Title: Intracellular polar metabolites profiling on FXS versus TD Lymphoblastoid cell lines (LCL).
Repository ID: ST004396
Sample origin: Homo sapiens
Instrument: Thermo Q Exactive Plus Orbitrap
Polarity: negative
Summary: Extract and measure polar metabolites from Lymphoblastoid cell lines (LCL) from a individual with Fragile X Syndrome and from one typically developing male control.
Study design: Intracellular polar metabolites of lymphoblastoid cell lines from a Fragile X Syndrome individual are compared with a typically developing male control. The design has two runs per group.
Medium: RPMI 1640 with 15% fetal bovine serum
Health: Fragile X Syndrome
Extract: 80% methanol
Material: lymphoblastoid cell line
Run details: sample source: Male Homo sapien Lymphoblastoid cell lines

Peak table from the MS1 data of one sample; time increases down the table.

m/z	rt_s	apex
123.901	148	7.4e4
84.019	148	6.4e4
163.039	148	6.0e4
123.030	148	6.0e4
140.071	148	5.4e4
299.114	148	1.2e5
199.006	150	7.1e4
137.023	150	4.8e4
83.012	150	4.7e4
146.024	151	9.2e4
90.970	151	4.7e4
357.062	153	2.7e5
172.991	153	8.3e4
196.010	153	7.4e4
108.044	153	5.1e4
490.209	153	3.8e4
134.006	154	1.2e5
120.995	154	9.3e4
211.061	154	6.1e4
168.049	154	4.5e4
116.070	154	4.2e4
180.033	155	1.7e5
138.019	155	7.9e4
156.056	155	7.6e4
168.041	155	7.1e4
223.073	155	6.9e4
149.035	155	5.5e4
220.083	155	5.5e4
215.056	155	5.3e4
108.032	155	5.2e4
139.014	155	5.0e4
178.072	155	5.0e4
187.081	155	4.9e4
95.060	155	4.4e4
221.068	155	4.3e4
241.120	155	4.2e4
168.077	155	4.0e4
234.099	155	3.9e4
193.123	155	3.8e4
175.062	157	3.7e5
138.066	157	3.2e5
93.008	157	3.1e5
94.003	157	2.6e5
177.077	157	2.3e5
173.046	157	2.3e5
146.035	157	2.3e5
134.071	157	2.0e5
202.073	157	2.0e5
76.003	157	1.9e5
213.089	157	1.9e5
161.046	157	1.8e5
119.024	157	1.8e5
160.051	157	1.8e5
138.030	157	1.7e5
201.077	157	1.7e5
135.030	157	1.6e5
116.024	157	1.6e5
200.093	157	1.5e5
158.046	157	1.5e5
140.045	157	1.4e5
216.089	157	1.4e5
120.019	157	1.3e5
214.073	157	1.3e5
132.019	157	1.3e5
166.061	157	1.3e5
98.035	157	1.2e5
188.057	157	1.2e5
117.020	157	1.2e5
196.062	157	1.2e5
135.066	157	1.2e5
203.093	157	1.1e5
200.057	157	1.1e5
115.014	157	1.1e5
147.030	157	1.0e5
205.072	157	1.0e5
178.061	157	9.9e4
159.030	157	9.1e4
84.027	157	9.1e4
151.061	157	8.9e4
176.046	157	8.7e4
179.056	157	8.7e4
199.073	157	8.7e4
204.088	157	8.7e4
176.057	157	8.7e4
137.046	157	8.6e4
89.013	157	8.5e4
174.078	157	8.3e4
174.066	157	8.0e4
153.030	157	8.0e4
211.073	157	7.5e4
162.030	157	7.3e4
176.082	157	7.3e4
143.035	157	7.2e4
242.104	157	7.1e4
155.035	157	7.0e4
203.057	157	6.7e4
123.030	157	6.7e4
135.039	157	6.3e4
169.051	157	6.3e4
141.029	157	6.2e4
201.089	157	6.1e4
158.035	157	5.9e4
180.077	157	5.7e4
126.030	157	5.7e4
149.082	157	5.7e4
172.070	157	5.6e4
142.040	157	5.5e4
170.046	157	5.3e4
190.061	157	5.3e4
146.046	157	5.2e4
219.088	157	5.0e4
154.062	157	5.0e4
106.036	157	4.9e4
141.066	157	4.9e4
218.104	157	4.8e4
155.045	157	4.8e4
217.072	157	4.8e4
126.018	157	4.7e4
253.084	157	4.5e4
112.003	157	4.4e4
222.015	157	4.4e4
118.003	157	3.8e4
264.100	157	3.7e4
136.990	157	3.7e4
165.018	158	5.1e4
180.041	158	4.7e4
172.051	158	3.9e4
131.070	160	1.6e5
151.039	160	6.1e4
179.011	160	5.2e4
156.110	160	3.8e4
158.081	161	5.5e4
182.963	161	4.0e4
91.021	163	2.3e5
846.587	163	3.9e4
88.003	163	3.7e4
220.065	167	7.3e4
172.105	167	3.8e4
780.576	168	4.1e4
105.935	170	5.2e4
137.023	170	4.3e4
125.023	170	4.1e4
151.070	170	4.1e4
139.006	173	5.6e4
209.045	174	2.4e5
136.862	174	8.2e4
122.028	174	3.8e4
76.003	176	1.7e5
220.036	176	1.1e5
134.046	176	9.6e4
147.030	176	9.1e4
158.035	176	7.3e4
130.086	176	7.0e4
176.082	176	7.0e4
168.041	176	6.7e4
143.034	176	6.3e4
149.054	176	6.1e4
108.032	176	5.9e4
203.057	176	5.8e4
155.035	176	5.6e4
106.036	176	5.2e4
139.014	176	4.6e4
156.066	176	4.1e4
121.059	176	4.1e4
148.061	176	4.0e4
153.066	176	3.9e4
96.044	176	3.9e4
139.974	177	4.1e4
192.990	180	1.2e5
117.927	182	6.9e4
99.924	182	6.8e4
132.029	183	7.2e4
102.063	183	6.8e4
155.045	183	5.4e4
199.133	183	5.3e4
156.110	183	4.4e4
122.019	183	4.2e4
157.116	183	3.8e4
182.056	183	3.8e4
218.068	183	3.7e4
178.050	184	3.8e5
127.014	184	6.5e4
248.582	184	5.4e4
126.030	184	4.6e4
141.055	184	3.7e4
111.007	184	3.7e4
133.065	184	3.7e4
97.065	186	3.7e4
213.015	187	4.0e4
142.050	189	4.3e4
143.034	189	4.3e4
151.075	189	4.1e4
353.049	189	1.8e5
138.066	190	2.3e5
159.102	190	5.8e4
122.071	190	5.0e4
218.104	190	4.4e4
133.086	190	4.3e4
185.111	190	4.2e4
114.018	192	3.4e5
76.003	192	1.9e5
191.057	192	1.7e5
84.027	192	8.8e4
107.036	192	8.7e4
89.013	192	8.0e4
196.062	192	7.8e4
117.020	192	6.7e4
217.072	192	6.7e4
169.051	192	6.2e4
94.040	192	6.0e4
172.070	192	5.2e4
142.061	192	3.9e4
73.016	192	3.9e4
108.032	192	3.9e4
137.071	192	3.8e4
182.046	192	3.8e4
149.035	192	3.8e4
168.041	193	4.8e4
126.935	195	5.6e4
237.993	195	3.9e4
98.060	196	8.2e4
182.963	196	4.0e4
181.086	197	4.0e4
83.012	199	3.7e4
152.985	200	4.3e4
144.056	202	3.7e5
172.062	202	3.6e5
187.062	202	3.1e5
213.089	202	2.9e5
185.081	202	2.7e5
160.051	202	2.5e5
216.089	202	2.3e5
214.073	202	2.1e5
158.046	202	2.0e5
161.082	202	1.9e5
146.054	202	1.7e5
117.020	202	1.7e5
174.078	202	1.6e5
164.082	202	1.6e5
212.094	202	1.5e5
119.060	202	1.5e5
159.030	202	1.5e5
174.066	202	1.5e5
156.056	202	1.5e5
228.089	202	1.4e5
158.071	202	1.4e5
191.093	202	1.4e5
243.100	202	1.3e5
200.057	202	1.3e5
196.062	202	1.3e5
155.035	202	1.3e5
147.030	202	1.3e5
89.013	202	1.3e5
188.057	202	1.3e5
239.105	202	1.2e5
204.089	202	1.2e5
211.073	202	1.1e5
237.089	202	1.1e5
188.093	202	1.1e5
179.057	202	1.1e5
176.082	202	1.1e5
203.057	202	1.0e5
230.105	202	9.8e4
199.073	202	9.5e4
229.084	202	9.5e4
142.040	202	9.2e4
227.104	202	8.6e4
149.035	202	8.4e4
218.068	202	8.2e4
255.100	202	8.2e4
185.046	202	8.2e4
241.084	202	8.1e4
251.105	202	8.0e4
193.073	202	8.0e4
189.041	202	7.9e4
232.084	202	7.9e4
213.078	202	7.9e4
226.073	202	7.9e4
143.034	202	7.6e4
123.030	202	7.5e4
158.035	202	7.4e4
108.032	202	7.4e4
148.062	202	7.4e4
187.073	202	7.2e4
106.036	202	6.8e4
230.068	202	6.7e4
182.046	202	6.7e4
180.077	202	6.7e4
224.094	202	6.6e4
170.046	202	6.6e4
154.061	202	6.5e4
267.100	202	6.4e4
197.082	202	6.2e4
223.074	202	6.0e4
117.045	202	6.0e4
240.089	202	6.0e4
282.111	202	5.9e4
246.100	202	5.8e4
253.085	202	5.7e4
190.061	202	5.6e4
257.116	202	5.4e4
172.051	202	5.3e4
92.013	202	5.1e4
227.069	202	5.1e4
122.071	202	5.0e4
278.116	202	4.9e4
139.014	202	4.9e4
266.116	202	4.8e4
239.068	202	4.8e4
144.019	202	4.8e4
259.095	202	4.7e4
240.100	202	4.6e4
164.065	202	4.6e4
222.078	202	4.5e4
139.061	202	4.3e4
257.079	202	4.3e4
234.100	202	4.2e4
111.008	202	4.1e4
249.089	202	3.9e4
231.100	202	3.8e4
226.085	202	3.8e4
207.088	203	4.7e4
96.044	203	3.8e4
183.066	205	2.7e5
124.990	205	8.9e4
99.007	205	6.3e4
139.075	206	4.4e4
168.049	208	5.3e4
204.041	209	2.6e5
153.981	209	9.7e4
80.964	210	3.3e5
218.104	210	6.1e4
172.051	210	5.1e4
154.983	210	5.0e4
201.089	210	4.9e4
121.003	210	4.7e4
178.073	210	4.2e4
137.023	210	3.9e4
117.054	212	1.5e5
172.105	212	4.2e4
144.066	212	4.1e4
105.935	213	5.1e4
173.117	213	4.6e4
188.939	213	4.1e4
139.006	213	3.8e4
138.066	215	3.0e5
180.077	215	5.7e4
187.073	215	5.4e4
121.059	215	4.3e4
182.056	215	4.2e4
170.046	215	3.9e4
93.044	216	5.8e4
169.017	216	4.4e4
119.035	216	4.4e4
158.054	216	4.2e4
133.991	222	2.8e5
168.066	222	2.1e5
102.018	222	4.1e4
139.974	222	3.7e4
121.040	224	3.6e5
137.035	224	3.3e5
76.987	224	1.7e5
158.035	224	7.8e4
172.070	224	7.0e4
126.018	224	6.8e4
148.062	224	6.7e4
218.104	224	5.8e4
94.040	224	5.5e4
143.035	224	5.3e4
219.088	224	5.2e4
172.051	224	4.9e4
187.073	224	4.6e4
106.048	224	4.6e4
187.081	224	4.6e4
180.041	224	4.4e4
150.055	224	4.3e4
95.060	224	4.2e4
190.061	224	4.1e4
124.014	224	4.0e4
147.055	224	3.7e4
204.913	224	3.7e4
138.066	225	2.9e5
100.998	225	1.2e5
176.057	225	8.3e4
97.003	225	7.8e4
193.072	225	7.3e4
137.046	225	7.2e4
132.029	225	6.9e4
155.045	225	5.8e4
119.035	225	5.5e4
168.041	225	5.2e4
135.038	225	5.1e4
201.089	225	4.9e4
158.054	225	4.7e4
122.071	225	4.6e4
207.088	225	4.4e4
96.044	225	4.1e4
213.078	225	4.1e4
182.046	225	3.8e4
83.032	225	3.7e4
